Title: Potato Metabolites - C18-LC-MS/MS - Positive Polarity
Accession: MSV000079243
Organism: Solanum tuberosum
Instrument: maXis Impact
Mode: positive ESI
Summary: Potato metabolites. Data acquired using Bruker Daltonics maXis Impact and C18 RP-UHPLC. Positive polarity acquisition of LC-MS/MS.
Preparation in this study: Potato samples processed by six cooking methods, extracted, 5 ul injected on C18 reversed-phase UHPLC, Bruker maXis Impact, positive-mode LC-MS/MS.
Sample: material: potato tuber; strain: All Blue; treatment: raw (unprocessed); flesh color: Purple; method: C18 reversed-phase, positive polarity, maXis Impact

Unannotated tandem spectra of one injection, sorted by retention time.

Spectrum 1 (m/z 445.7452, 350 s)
"Peak m/z","norm. int."
"85.026","4"
"98.098","8"
"110.984","4"
"129.052","6"
"157.100","4"
"398.341","100"
"399.343","60"
"400.357","28"
"401.361","6"
"445.746","39"

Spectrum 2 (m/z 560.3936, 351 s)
"Peak m/z","norm. int."
"98.096","1"
"560.393","100"

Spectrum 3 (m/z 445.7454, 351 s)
"Peak m/z","norm. int."
"85.032","4"
"125.021","4"
"133.056","5"
"147.064","4"
"213.160","5"
"343.242","4"
"398.342","100"
"399.345","42"
"400.354","21"
"445.745","36"

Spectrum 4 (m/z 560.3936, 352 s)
"Peak m/z","norm. int."
"98.094","1"
"558.378","1"
"560.393","100"

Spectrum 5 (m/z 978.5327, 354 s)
"Peak m/z","norm. int."
"227.101","45"
"245.113","38"
"283.145","30"
"326.169","27"
"344.180","37"
"396.220","26"
"590.320","24"
"806.446","29"
"806.947","31"
"978.534","100"

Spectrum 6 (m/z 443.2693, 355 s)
"Peak m/z","norm. int."
"85.036","10"
"119.023","10"
"127.044","13"
"129.050","10"
"161.095","12"
"173.013","10"
"372.711","13"
"395.485","12"
"398.338","100"
"399.345","32"

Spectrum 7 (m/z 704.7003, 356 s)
"Peak m/z","norm. int."
"102.057","54"
"129.102","100"
"138.082","45"
"197.125","48"
"215.137","67"
"272.123","46"
"298.187","49"
"350.137","47"
"622.030","49"
"665.584","53"

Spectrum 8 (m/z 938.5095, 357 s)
"Peak m/z","norm. int."
"189.075","1"
"380.331","1"
"398.340","1"
"734.443","1"
"894.519","5"
"895.522","3"
"896.528","1"
"938.511","100"

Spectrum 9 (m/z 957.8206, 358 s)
"Peak m/z","norm. int."
"169.094","31"
"215.101","42"
"296.160","32"
"314.170","60"
"330.168","23"
"399.186","24"
"443.215","100"
"444.214","29"
"542.282","48"
"840.409","26"

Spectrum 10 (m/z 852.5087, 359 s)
"Peak m/z","norm. int."
"86.097","1"
"116.073","2"
"120.080","2"
"563.211","1"
"642.610","1"
"768.440","1"
"770.988","1"
"773.342","1"
"850.495","6"
"852.506","100"

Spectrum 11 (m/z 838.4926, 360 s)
"Peak m/z","norm. int."
"84.083","1"
"121.099","1"
"147.044","2"
"175.114","1"
"250.042","1"
"293.096","1"
"486.650","1"
"605.011","1"
"659.009","1"
"838.492","100"

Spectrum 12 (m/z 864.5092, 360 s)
"Peak m/z","norm. int."
"116.071","7"
"136.104","3"
"245.128","4"
"293.100","4"
"413.298","3"
"824.752","4"
"853.707","3"
"860.809","3"
"862.497","4"
"864.507","100"

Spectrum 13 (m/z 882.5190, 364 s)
"Peak m/z","norm. int."
"101.073","2"
"107.050","2"
"116.067","4"
"127.086","2"
"131.034","2"
"147.046","2"
"647.136","2"
"859.462","2"
"880.506","4"
"882.520","100"

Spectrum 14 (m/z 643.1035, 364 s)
"Peak m/z","norm. int."
"120.078","52"
"129.102","100"
"136.074","46"
"193.097","56"
"217.135","65"
"218.150","81"
"237.133","33"
"245.128","54"
"247.145","68"
"344.196","54"

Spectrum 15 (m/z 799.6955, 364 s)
"Peak m/z","norm. int."
"86.098","33"
"183.146","34"
"185.163","100"
"199.107","57"
"201.123","28"
"211.143","39"
"213.159","95"
"227.104","87"
"326.168","27"
"718.644","30"

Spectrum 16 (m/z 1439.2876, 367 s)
"Peak m/z","norm. int."
"116.071","17"
"129.102","18"
"217.130","15"
"245.135","21"
"787.327","15"
"1320.914","14"
"1418.999","13"
"1432.951","14"
"1433.298","15"
"1439.293","100"

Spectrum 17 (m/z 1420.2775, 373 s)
"Peak m/z","norm. int."
"86.095","11"
"116.069","18"
"187.143","12"
"217.130","10"
"245.126","20"
"1381.923","9"
"1382.349","12"
"1382.954","10"
"1383.268","13"
"1420.289","100"

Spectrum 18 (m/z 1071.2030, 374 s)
"Peak m/z","norm. int."
"84.079","25"
"116.072","100"
"136.072","32"
"245.127","34"
"1065.706","25"
"1066.210","26"
"1066.713","22"
"1066.975","31"
"1067.212","41"
"1071.203","53"

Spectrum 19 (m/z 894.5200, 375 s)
"Peak m/z","norm. int."
"116.069","7"
"120.084","6"
"128.049","4"
"136.081","3"
"142.065","4"
"143.121","5"
"187.143","4"
"852.790","7"
"860.182","7"
"894.521","100"

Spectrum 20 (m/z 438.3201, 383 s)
"Peak m/z","norm. int."
"136.079","10"
"188.007","12"
"202.111","10"
"298.200","43"
"299.070","10"
"299.209","12"
"338.232","100"
"339.236","41"
"340.238","11"
"438.321","43"

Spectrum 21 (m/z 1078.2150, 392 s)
"Peak m/z","norm. int."
"116.071","100"
"120.080","17"
"136.073","44"
"163.055","16"
"187.145","31"
"229.156","53"
"237.126","16"
"325.113","19"
"1049.712","17"
"1073.723","15"

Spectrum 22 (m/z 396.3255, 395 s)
"Peak m/z","norm. int."
"97.100","3"
"107.128","3"
"151.014","5"
"171.103","3"
"229.077","4"
"275.174","3"
"362.964","3"
"368.840","3"
"387.205","3"
"396.327","100"

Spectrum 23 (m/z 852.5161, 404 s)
"Peak m/z","norm. int."
"116.068","11"
"136.088","12"
"178.108","9"
"271.171","11"
"493.111","9"
"643.999","10"
"762.850","9"
"820.971","11"
"830.146","10"
"852.510","100"

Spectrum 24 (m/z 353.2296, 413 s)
"Peak m/z","norm. int."
"124.091","12"
"140.148","10"
"148.913","10"
"195.103","9"
"230.140","10"
"233.049","9"
"257.067","12"
"284.128","9"
"331.215","12"
"353.229","100"

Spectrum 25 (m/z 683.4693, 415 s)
"Peak m/z","norm. int."
"170.140","3"
"287.038","3"
"351.214","5"
"352.217","3"
"353.229","100"
"354.234","22"
"355.239","6"
"372.231","3"
"622.026","45"
"623.028","9"

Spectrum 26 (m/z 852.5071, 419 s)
"Peak m/z","norm. int."
"116.070","11"
"120.080","12"
"121.086","11"
"136.086","26"
"205.107","11"
"330.911","11"
"335.087","12"
"601.334","13"
"850.487","11"
"852.507","100"

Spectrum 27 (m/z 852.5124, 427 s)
"Peak m/z","norm. int."
"120.086","13"
"187.139","18"
"333.150","12"
"351.256","12"
"544.851","15"
"575.474","12"
"619.134","13"
"647.084","12"
"846.628","17"
"852.507","100"

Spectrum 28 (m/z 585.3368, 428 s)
"Peak m/z","norm. int."
"123.117","11"
"159.065","29"
"176.087","9"
"202.106","11"
"216.123","100"
"217.126","15"
"242.138","10"
"298.194","7"
"558.016","7"
"585.337","13"

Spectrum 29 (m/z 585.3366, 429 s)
"Peak m/z","norm. int."
"82.076","9"
"87.042","10"
"102.096","12"
"115.038","11"
"123.114","16"
"159.065","24"
"175.021","9"
"202.107","13"
"216.123","100"
"585.331","11"

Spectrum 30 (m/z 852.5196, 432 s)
"Peak m/z","norm. int."
"126.100","16"
"136.071","15"
"187.142","12"
"370.167","11"
"373.299","10"
"376.988","9"
"506.683","10"
"679.507","10"
"800.420","9"
"852.507","100"

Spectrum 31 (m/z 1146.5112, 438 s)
"Peak m/z","norm. int."
"116.069","58"
"136.078","12"
"185.165","100"
"213.163","25"
"229.151","20"
"254.227","14"
"511.285","12"
"1140.515","12"
"1141.270","11"
"1144.861","12"

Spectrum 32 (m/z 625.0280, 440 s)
"Peak m/z","norm. int."
"393.969","4"
"413.974","4"
"415.968","4"
"475.993","4"
"477.988","8"
"540.005","17"
"541.009","5"
"558.015","5"
"622.029","100"
"623.030","36"

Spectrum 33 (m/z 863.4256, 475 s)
"Peak m/z","norm. int."
"110.103","6"
"114.956","5"
"116.070","7"
"145.045","4"
"246.229","6"
"440.200","5"
"440.701","7"
"528.184","4"
"860.160","5"
"863.421","100"

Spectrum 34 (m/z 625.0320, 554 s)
"Peak m/z","norm. int."
"393.970","5"
"415.973","3"
"455.988","4"
"475.994","4"
"477.990","9"
"540.004","18"
"541.006","4"
"558.015","6"
"622.028","100"
"623.031","38"

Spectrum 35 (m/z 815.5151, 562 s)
"Peak m/z","norm. int."
"102.056","7"
"127.160","5"
"168.058","4"
"198.117","4"
"248.209","4"
"292.238","5"
"327.279","4"
"582.046","4"
"602.055","5"
"815.512","100"

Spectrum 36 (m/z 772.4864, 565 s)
"Peak m/z","norm. int."
"115.969","9"
"127.149","9"
"228.139","11"
"271.155","8"
"336.749","9"
"433.954","8"
"459.963","8"
"527.183","9"
"643.999","9"
"772.492","100"

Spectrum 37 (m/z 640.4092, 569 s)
"Peak m/z","norm. int."
"136.052","9"
"155.068","5"
"177.119","7"
"233.945","5"
"243.120","6"
"271.148","5"
"334.898","5"
"553.340","5"
"624.762","5"
"640.406","100"

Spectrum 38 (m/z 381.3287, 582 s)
"Peak m/z","norm. int."
"113.018","12"
"127.033","14"
"129.047","22"
"145.040","24"
"153.084","13"
"169.081","12"
"292.943","12"
"363.325","17"
"365.304","22"
"381.328","100"

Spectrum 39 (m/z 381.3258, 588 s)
"Peak m/z","norm. int."
"111.038","71"
"127.033","100"
"129.045","97"
"131.027","53"
"145.041","70"
"152.995","54"
"223.035","46"
"283.056","54"
"363.318","70"
"364.322","45"

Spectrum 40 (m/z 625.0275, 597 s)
"Peak m/z","norm. int."
"331.953","5"
"393.970","6"
"413.976","4"
"475.994","4"
"477.989","7"
"540.007","21"
"541.008","6"
"558.018","7"
"622.029","100"
"623.032","39"

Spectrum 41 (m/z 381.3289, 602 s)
"Peak m/z","norm. int."
"95.008","14"
"99.072","12"
"111.038","28"
"127.031","31"
"129.047","50"
"145.043","39"
"347.354","13"
"363.314","22"
"364.337","18"
"381.329","100"

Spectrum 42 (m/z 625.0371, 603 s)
"Peak m/z","norm. int."
"331.954","4"
"393.974","4"
"455.987","4"
"475.994","5"
"477.989","7"
"540.005","20"
"541.009","5"
"558.016","6"
"622.028","100"
"623.032","37"

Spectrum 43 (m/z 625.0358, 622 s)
"Peak m/z","norm. int."
"393.969","3"
"413.975","3"
"455.987","3"
"475.992","3"
"477.992","7"
"540.005","15"
"541.010","4"
"558.014","5"
"622.029","100"
"623.031","34"

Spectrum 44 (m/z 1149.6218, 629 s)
"Peak m/z","norm. int."
"162.072","18"
"245.223","9"
"261.034","27"
"298.270","10"
"552.496","100"
"553.502","46"
"554.497","10"
"598.138","14"
"704.618","11"
"1149.634","17"

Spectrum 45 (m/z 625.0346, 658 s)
"Peak m/z","norm. int."
"290.927","4"
"331.952","4"
"393.970","4"
"455.984","4"
"477.987","6"
"540.007","17"
"541.009","6"
"558.015","7"
"622.028","100"
"623.031","39"

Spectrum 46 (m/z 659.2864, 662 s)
"Peak m/z","norm. int."
"337.019","2"
"338.023","2"
"525.169","2"
"581.235","2"
"582.243","3"
"583.253","4"
"637.303","1"
"638.304","1"
"639.312","4"
"659.287","100"

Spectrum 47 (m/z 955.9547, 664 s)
"Peak m/z","norm. int."
"337.021","6"
"393.089","10"
"525.180","12"
"526.178","6"
"581.244","56"
"581.413","6"
"582.243","27"
"637.306","100"
"638.312","31"
"639.313","10"

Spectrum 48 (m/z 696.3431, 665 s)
"Peak m/z","norm. int."
"147.116","10"
"239.052","8"
"393.082","14"
"525.183","11"
"581.240","41"
"582.244","14"
"583.245","14"
"637.300","41"
"638.308","17"
"659.288","100"

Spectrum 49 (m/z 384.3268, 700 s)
"Peak m/z","norm. int."
"107.045","13"
"114.018","14"
"115.005","14"
"132.047","14"
"151.129","18"
"163.990","13"
"183.118","12"
"208.137","13"
"382.330","14"
"384.330","100"

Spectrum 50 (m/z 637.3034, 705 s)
"Peak m/z","norm. int."
"147.115","8"
"159.080","3"
"189.164","3"
"369.181","3"
"393.088","4"
"449.148","32"
"450.154","11"
"581.245","14"
"582.242","5"
"637.304","100"

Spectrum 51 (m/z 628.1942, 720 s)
"Peak m/z","norm. int."
"223.064","91"
"225.043","30"
"281.052","39"
"299.060","61"
"300.066","36"
"341.016","34"
"355.069","100"
"356.072","47"
"357.072","39"
"371.104","40"

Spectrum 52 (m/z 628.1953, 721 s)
"Peak m/z","norm. int."
"223.065","64"
"225.044","29"
"281.051","42"
"285.008","65"
"299.061","39"
"355.068","100"
"356.070","42"
"357.067","25"
"359.032","33"
"371.100","25"

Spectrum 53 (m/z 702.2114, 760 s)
"Peak m/z","norm. int."
"223.063","46"
"267.000","25"
"281.052","28"
"299.060","38"
"341.015","24"
"355.071","100"
"356.073","73"
"357.069","31"
"359.029","60"
"429.087","32"

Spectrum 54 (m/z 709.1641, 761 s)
"Peak m/z","norm. int."
"184.900","14"
"205.101","14"
"264.142","13"
"283.050","13"
"291.229","12"
"355.090","13"
"486.115","13"
"707.173","89"
"707.441","13"
"709.162","100"

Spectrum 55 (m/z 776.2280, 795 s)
"Peak m/z","norm. int."
"223.063","26"
"266.996","21"
"281.049","24"
"285.010","27"
"299.062","38"
"355.070","100"
"356.072","40"
"357.068","21"
"359.032","28"
"431.088","20"

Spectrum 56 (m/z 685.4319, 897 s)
"Peak m/z","norm. int."
"199.036","7"
"242.934","8"
"290.941","9"
"337.048","10"
"473.104","9"
"490.998","8"
"528.188","7"
"683.381","17"
"683.539","8"
"685.434","100"
